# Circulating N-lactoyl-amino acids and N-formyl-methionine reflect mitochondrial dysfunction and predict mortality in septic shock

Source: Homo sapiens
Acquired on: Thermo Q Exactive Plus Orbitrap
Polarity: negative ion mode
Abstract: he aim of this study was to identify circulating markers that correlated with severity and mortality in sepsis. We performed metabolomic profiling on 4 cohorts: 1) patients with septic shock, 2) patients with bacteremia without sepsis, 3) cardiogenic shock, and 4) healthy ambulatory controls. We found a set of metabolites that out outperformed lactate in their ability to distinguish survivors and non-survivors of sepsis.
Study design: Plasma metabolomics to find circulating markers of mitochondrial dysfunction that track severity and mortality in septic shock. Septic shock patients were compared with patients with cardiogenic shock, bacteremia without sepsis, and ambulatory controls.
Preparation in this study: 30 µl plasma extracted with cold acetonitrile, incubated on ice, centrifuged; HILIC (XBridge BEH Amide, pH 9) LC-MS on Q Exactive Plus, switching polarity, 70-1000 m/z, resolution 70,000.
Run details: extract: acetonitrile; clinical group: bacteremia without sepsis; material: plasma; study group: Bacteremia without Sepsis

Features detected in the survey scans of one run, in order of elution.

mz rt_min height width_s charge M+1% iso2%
156.924 5.43 7.4e5 7 - - -
200.033 5.43 7.0e5 6 - - -
441.051 5.43 1.5e5 6 - - -
115.984 5.43 7.6e4 18 - - -
546.824 5.43 7.3e4 15 - - -
221.026 5.43 6.8e4 9 - - -
134.047 5.43 4.3e4 6 - - -
258.945 5.43 4.1e4 5 - - -
187.001 5.45 4.0e5 7 - - -
190.011 5.45 3.1e5 6 - - -
238.093 5.45 3.1e5 7 - - -
277.033 5.45 2.8e5 6 - - -
435.031 5.45 2.2e5 6 - - -
168.991 5.45 2.0e5 6 - - -
217.012 5.45 1.8e5 6 - - -
283.053 5.45 1.7e5 6 - - -
259.130 5.45 1.2e5 5 - - -
181.002 5.45 1.0e5 5 - - -
258.964 5.45 9.6e4 12 - - -
129.967 5.45 6.8e4 12 - - -
336.971 5.47 8.0e5 7 1 10 13
588.834 5.47 7.5e5 12 1 12 49
256.947 5.47 4.1e5 14 - - -
338.929 5.47 3.2e5 12 - - -
492.855 5.47 2.6e5 15 - - -
130.051 5.47 2.0e5 3 - - -
143.970 5.47 1.9e5 14 - - -
842.830 5.47 1.9e5 5 - - -
532.925 5.47 1.8e5 7 - - -
214.049 5.47 1.4e5 10 - - -
295.906 5.47 1.3e5 16 - - -
436.947 5.47 1.2e5 7 - - -
230.043 5.47 1.1e5 8 - - -
644.801 5.47 1.1e5 14 - - -
435.905 5.47 1.1e5 7 - - -
356.923 5.47 1.1e5 12 - - -
340.927 5.47 1.0e5 5 - - -
650.876 5.47 8.8e4 8 - - -
113.000 5.47 8.0e4 7 - - -
199.038 5.47 7.7e4 5 - - -
396.876 5.47 7.5e4 3 - - -
438.905 5.47 7.3e4 6 - - -
742.777 5.47 7.1e4 13 - - -
454.883 5.47 5.8e4 12 - - -
452.902 5.49 7.3e5 12 - - -
490.857 5.49 6.4e5 13 - - -
744.853 5.49 5.8e5 6 1 21 56
550.878 5.49 5.2e5 10 - - -
356.940 5.49 4.8e5 9 - - -
238.994 5.49 4.7e5 13 - - -
784.788 5.49 4.7e5 8 - - -
434.948 5.49 4.2e5 8 - - -
354.925 5.49 4.2e5 12 - - -
296.901 5.49 4.1e5 16 - - -
454.919 5.49 4.1e5 9 - - -
433.907 5.49 3.9e5 8 - - -
205.989 5.49 3.9e5 5 - - -
648.853 5.49 3.7e5 12 - - -
604.866 5.49 3.6e5 7 - - -
108.013 5.49 3.2e5 5 - - -
552.896 5.49 2.8e5 7 - - -
882.765 5.49 2.6e5 6 - - -
454.900 5.49 2.6e5 12 - - -
237.953 5.49 2.5e5 10 - - -
786.789 5.49 2.3e5 7 - - -
552.877 5.49 2.3e5 12 - - -
436.906 5.49 2.1e5 7 - - -
650.851 5.49 1.8e5 7 - - -
606.864 5.49 1.6e5 12 - - -
240.952 5.49 1.6e5 8 - - -
171.006 5.49 1.4e5 10 - - -
534.884 5.49 1.2e5 8 - - -
412.908 5.49 1.1e5 12 - - -
844.827 5.49 1.1e5 5 - - -
201.017 5.49 1.0e5 12 - - -
690.809 5.49 1.0e5 5 - - -
314.931 5.49 8.6e4 13 - - -
130.931 5.49 7.8e4 7 - - -
982.731 5.49 6.8e4 5 - - -
239.950 5.49 6.8e4 7 - - -
494.853 5.49 6.5e4 5 - - -
156.981 5.51 8.7e5 13 1 12 22
335.930 5.51 8.6e5 10 1 11 27
156.927 5.51 8.4e5 7 - - -
228.028 5.51 5.7e5 6 - - -
97.977 5.51 5.0e5 13 - - -
156.979 5.51 5.0e5 13 - - -
776.889 5.51 1.5e5 6 - - -
884.761 5.51 1.5e5 8 - - -
531.883 5.51 1.2e5 7 - - -
293.919 5.51 1.1e5 16 - - -
285.086 5.51 9.8e4 6 - - -
155.925 5.51 8.6e4 14 - - -
510.884 5.51 7.7e4 8 - - -
394.896 5.51 5.1e4 10 - - -
414.008 5.53 8.5e5 6 - - -
440.948 5.53 6.0e5 6 - - -
577.925 5.53 4.6e5 5 - - -
147.017 5.53 4.3e5 5 - - -
678.912 5.53 4.0e5 6 - - -
612.972 5.53 3.7e5 5 - - -
132.946 5.53 3.7e5 13 - - -
538.925 5.53 3.6e5 6 - - -
481.946 5.53 3.0e5 6 - - -
187.109 5.53 2.7e5 6 - - -
170.043 5.53 2.6e5 6 - - -
424.917 5.53 2.4e5 6 - - -
437.938 5.53 2.3e5 6 - - -
344.969 5.53 2.3e5 5 - - -
620.870 5.53 2.1e5 5 - - -
260.065 5.53 1.8e5 6 - - -
375.009 5.53 1.7e5 8 - - -
675.903 5.53 1.7e5 6 - - -
680.913 5.53 1.7e5 6 - - -
89.038 5.53 1.5e5 3 - - -
367.966 5.53 1.5e5 3 - - -
579.926 5.53 1.3e5 5 - - -
113.001 5.53 1.2e5 6 - - -
122.960 5.53 1.2e5 10 - - -
391.896 5.53 1.2e5 9 - - -
134.944 5.53 1.1e5 13 - - -
369.007 5.53 1.0e5 5 - - -
288.984 5.53 1.0e5 5 - - -
388.978 5.53 9.8e4 6 - - -
219.051 5.53 9.8e4 6 - - -
489.873 5.53 6.5e4 14 - - -
319.041 5.55 8.6e5 5 - - -
514.995 5.55 7.5e5 5 - - -
191.007 5.55 5.9e5 5 - - -
316.031 5.55 5.8e5 5 - - -
511.985 5.55 5.5e5 5 - - -
175.012 5.55 5.2e5 6 - - -
289.003 5.55 4.9e5 5 - - -
93.055 5.55 4.7e5 5 - - -
170.033 5.55 3.9e5 7 - - -
156.969 5.55 3.8e5 10 - - -
339.961 5.55 3.7e5 5 - - -
244.994 5.55 3.6e5 6 - - -
326.940 5.55 3.5e5 6 - - -
268.104 5.55 3.3e5 8 - - -
169.002 5.55 3.3e5 5 - - -
92.048 5.55 3.2e5 6 - - -
419.016 5.55 2.9e5 5 - - -
205.090 5.55 2.7e5 5 - - -
718.848 5.55 2.7e5 5 - - -
484.938 5.55 2.4e5 5 - - -
187.997 5.55 2.2e5 5 - - -
442.946 5.55 2.2e5 5 - - -
211.075 5.55 2.0e5 7 - - -
449.055 5.55 2.0e5 5 - - -
202.080 5.55 1.9e5 5 - - -
190.025 5.55 1.8e5 5 - - -
720.847 5.55 1.7e5 5 - - -
172.001 5.55 1.6e5 13 - - -
582.914 5.55 1.6e5 5 - - -
119.045 5.55 1.5e5 6 - - -
522.893 5.55 1.5e5 6 - - -
386.961 5.55 1.4e5 5 - - -
144.007 5.55 1.3e5 6 - - -
323.929 5.55 1.2e5 5 - - -
540.923 5.55 1.2e5 5 - - -
816.825 5.55 1.2e5 5 - - -
453.906 5.55 8.5e4 10 - - -
181.986 5.55 6.8e4 14 - - -
263.095 5.56 7.4e5 5 - - -
277.134 5.56 7.3e5 8 - - -
260.076 5.56 5.6e5 5 - - -
274.124 5.56 2.5e5 8 - - -
219.038 5.56 2.1e5 7 - - -
213.039 5.56 1.9e5 6 - - -
329.035 5.56 1.7e5 5 - - -
222.048 5.56 1.6e5 6 - - -
157.015 5.56 1.5e5 10 - - -
427.012 5.56 1.5e5 5 - - -
229.085 5.56 1.2e5 7 - - -
97.965 5.56 7.5e4 18 - - -
141.955 5.56 6.5e4 15 - - -
157.055 5.58 5.9e5 8 - - -
116.978 5.58 2.7e5 18 - - -
221.031 5.58 1.8e5 5 - - -
244.113 5.58 1.5e5 7 - - -
266.055 5.58 1.4e5 6 - - -
157.021 5.58 1.1e5 7 - - -
267.090 5.58 1.1e5 14 - - -
265.075 5.58 1.0e5 16 - - -
590.812 5.58 4.2e4 7 - - -
179.038 5.60 7.3e5 6 - - -
168.078 5.60 3.7e5 11 - - -
201.124 5.60 2.5e5 5 - - -
157.059 5.60 2.2e5 7 - - -
271.070 5.60 2.1e5 5 - - -
394.859 5.60 1.2e5 8 - - -
296.882 5.60 1.1e5 14 - - -
448.847 5.60 9.4e4 18 - - -
120.017 5.60 6.9e4 12 - - -
98.036 5.60 5.0e4 6 - - -
214.023 5.60 4.8e4 7 - - -
628.769 5.60 4.5e4 6 - - -
252.893 5.62 4.2e5 9 - - -
155.046 5.62 3.8e5 7 - - -
